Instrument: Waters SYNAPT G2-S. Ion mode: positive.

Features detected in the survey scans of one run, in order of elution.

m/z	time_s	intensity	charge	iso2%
459.277	676	1.9e2	-	-
495.354	677	7.3e2	-	-
731.512	677	5.9e2	-	-
724.603	677	4.4e2	-	-
931.750	677	3.8e2	-	-
702.541	677	3.5e2	-	-
701.535	677	3.2e2	-	-
377.326	677	3.1e2	-	-
199.126	677	2.7e2	-	-
418.265	677	2.6e2	-	-
774.572	677	2.6e2	-	-
393.299	677	2.1e2	-	-
733.538	679	8.3e2	-	-
903.702	679	8.1e2	-	-
499.316	679	6.4e2	-	-
819.606	679	5.6e2	-	-
351.100	679	5.1e2	-	-
910.717	679	4.2e2	-	-
166.098	679	3.5e2	-	-
768.589	679	3.4e2	-	-
820.660	679	3.1e2	-	-
689.476	679	2.7e2	-	-
672.539	680	5.3e2	-	-
731.526	680	4.5e2	-	-
577.435	680	4.0e2	-	-
813.599	680	3.8e2	-	-
593.448	680	3.8e2	-	-
826.638	680	3.4e2	-	-
927.723	680	3.2e2	-	-
718.520	680	3.0e2	-	-
776.581	680	2.8e2	-	-
674.555	680	2.8e2	-	-
689.498	680	2.6e2	-	-
584.477	680	2.6e2	-	-
534.316	680	2.1e2	-	-
445.264	681	8.9e2	-	-
827.617	681	3.8e2	-	-
316.212	681	3.3e2	-	-
471.285	681	2.7e2	-	-
718.506	681	2.5e2	-	-
540.385	681	2.2e2	-	-
678.476	681	2.1e2	-	-
694.530	682	5.7e2	-	-
527.248	682	4.6e2	-	-
882.768	682	4.4e2	-	-
734.539	682	4.0e2	-	-
709.415	682	3.5e2	-	-
381.111	682	3.2e2	-	-
179.065	682	2.9e2	-	-
592.130	682	2.8e2	-	-
451.326	682	2.8e2	-	-
165.114	682	2.5e2	-	-
718.566	682	2.2e2	-	-
680.493	682	2.1e2	-	-
903.687	683	6.9e2	-	-
745.542	683	6.4e2	-	-
733.551	683	5.1e2	-	-
727.545	683	4.9e2	-	-
813.606	683	4.1e2	-	-
702.545	683	3.6e2	-	-
768.677	683	3.6e2	-	-
695.544	683	2.8e2	-	-
605.390	683	2.8e2	-	-
696.649	683	2.6e2	-	-
756.632	683	2.4e2	-	-
795.607	683	2.4e2	-	-
871.653	684	4.0e2	-	-
431.392	684	2.7e2	-	-
473.399	684	2.4e2	-	-
575.504	684	2.3e2	-	-
215.129	684	2.3e2	-	-
703.549	685	4.7e2	-	-
944.706	685	3.3e2	-	-
836.618	685	2.0e2	-	-
645.468	686	6.4e2	-	-
414.270	686	3.9e2	-	-
639.489	686	2.7e2	-	-
903.731	686	2.5e2	-	-
796.620	686	2.4e2	-	-
499.319	687	9.1e2	-	-
594.375	687	5.1e2	-	-
291.142	687	5.0e2	-	-
744.540	687	3.9e2	-	-
606.467	687	3.8e2	-	-
600.464	687	3.4e2	-	-
430.244	687	3.0e2	-	-
431.350	687	2.9e2	-	-
578.340	687	2.8e2	-	-
953.727	687	2.6e2	-	-
915.757	687	2.5e2	-	-
493.386	687	2.5e2	-	-
583.406	688	5.6e2	-	-
775.585	688	4.0e2	1	-
388.394	688	3.7e2	-	-
638.395	688	3.5e2	-	-
468.390	688	3.1e2	-	-
268.264	688	3.0e2	-	-
447.325	688	2.9e2	-	-
726.625	688	2.9e2	-	-
990.790	688	2.7e2	-	-
577.206	688	2.5e2	-	-
574.543	689	3.8e2	-	-
946.747	689	3.7e2	-	-
720.530	689	3.3e2	-	-
816.586	689	3.2e2	-	-
819.626	689	2.7e2	-	-
690.493	689	2.4e2	-	-
675.516	689	2.4e2	-	-
584.616	689	1.9e2	-	-
997.756	689	1.7e2	-	-
761.581	691	5.5e2	-	-
483.344	691	5.4e2	-	-
771.561	691	4.9e2	-	-
700.519	691	4.8e2	-	-
762.571	691	4.3e2	-	-
815.596	691	3.7e2	-	-
706.545	691	3.2e2	-	-
958.784	691	3.2e2	-	-
643.437	691	2.3e2	-	-
149.024	691	2.3e2	-	-
947.763	692	4.9e2	-	-
910.717	692	3.5e2	-	-
553.393	692	3.1e2	-	-
627.430	692	2.9e2	-	-
733.527	693	8.5e2	-	-
886.728	693	5.7e2	-	-
973.740	693	3.4e2	-	-
761.596	693	3.2e2	-	-
1003.827	693	2.4e2	-	-
466.535	694	8.8e2	1	-
766.657	694	3.9e2	-	-
545.459	694	3.5e2	-	-
712.611	694	3.1e2	-	-
664.514	694	2.9e2	-	-
700.569	694	2.2e2	-	-
112.896	694	1.9e2	-	-
756.636	695	5.5e2	1	-
489.213	695	5.4e2	-	-
815.618	695	5.2e2	-	-
742.619	695	4.5e2	-	-
579.338	695	3.5e2	-	-
351.255	695	3.4e2	-	-
731.581	695	3.2e2	-	-
964.767	695	3.0e2	-	-
820.635	695	3.0e2	-	-
821.652	695	2.8e2	-	-
441.322	695	2.7e2	-	-
793.678	695	2.6e2	-	-
714.586	696	4.8e2	1	-
867.697	696	4.1e2	-	-
290.075	696	2.9e2	-	-
166.098	696	2.6e2	-	-
121.040	696	2.6e2	-	-
231.253	696	2.4e2	-	-
371.229	696	2.1e2	-	-
822.665	697	4.7e2	-	-
748.552	697	4.2e2	-	-
658.513	697	3.5e2	-	-
727.548	697	3.4e2	-	-
814.619	697	3.1e2	-	-
717.568	697	3.1e2	-	-
250.178	697	2.8e2	-	-
790.587	697	2.7e2	-	-
163.098	697	2.0e2	-	-
787.588	698	5.8e2	1	-
866.689	698	4.5e2	-	-
702.534	698	3.4e2	-	-
673.500	698	3.3e2	-	-
751.574	698	2.8e2	-	-
758.568	698	2.4e2	-	-
358.214	698	1.9e2	-	-
747.567	699	6.2e2	-	-
689.477	699	6.0e2	-	-
994.741	699	4.5e2	1	-
776.530	699	4.5e2	-	-
638.559	699	3.7e2	-	-
701.408	699	3.5e2	-	-
399.250	699	3.3e2	-	-
710.595	699	3.2e2	-	-
932.776	699	2.9e2	-	-
507.322	699	2.6e2	-	-
577.337	700	8.4e2	-	-
814.587	700	5.9e2	-	-
876.714	700	5.3e2	-	-
719.518	700	5.1e2	-	-
570.461	700	5.0e2	-	-
471.384	700	4.5e2	-	-
561.362	700	3.8e2	-	-
734.525	700	3.3e2	-	-
759.612	700	3.0e2	-	-
151.097	700	2.7e2	-	-
715.552	700	2.7e2	-	-
695.552	700	2.6e2	-	-
762.588	700	2.6e2	-	-
170.097	700	2.2e2	-	-
813.600	702	5.8e2	-	-
233.079	702	3.5e2	-	-
810.631	702	3.4e2	-	-
745.595	702	3.3e2	-	-
179.064	702	2.8e2	-	-
